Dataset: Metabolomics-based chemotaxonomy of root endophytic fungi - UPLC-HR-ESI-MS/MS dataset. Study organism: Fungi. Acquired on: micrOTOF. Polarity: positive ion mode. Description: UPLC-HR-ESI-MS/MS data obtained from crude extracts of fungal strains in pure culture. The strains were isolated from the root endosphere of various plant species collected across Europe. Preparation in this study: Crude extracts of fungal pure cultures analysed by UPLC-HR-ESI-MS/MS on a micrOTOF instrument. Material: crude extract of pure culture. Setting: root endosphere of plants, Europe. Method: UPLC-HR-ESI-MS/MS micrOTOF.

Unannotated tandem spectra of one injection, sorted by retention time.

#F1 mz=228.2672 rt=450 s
[102.948,64]
[106.090,74]
[114.085,54]
[116.973,69]
[118.932,67]
[130.047,85]
[130.141,49]
[130.969,85]
[165.064,82]
[189.042,85]
[203.064,51]
[209.936,62]
[212.224,85]
[226.081,100]

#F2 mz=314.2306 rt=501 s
[95.050,10]
[102.124,100]
[107.087,10]
[115.952,8]
[132.938,8]
[133.929,9]
[147.123,7]
[153.067,9]
[172.131,12]
[180.957,12]
[188.013,11]
[211.032,7]
[216.044,8]
[257.987,9]

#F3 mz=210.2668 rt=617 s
[101.068,15]
[101.075,19]
[101.081,12]
[106.962,12]
[122.097,16]
[128.999,20]
[167.859,18]
[168.064,100]
[169.046,18]
[170.079,13]
[174.036,22]
[180.215,9]
[193.072,15]
[196.057,39]
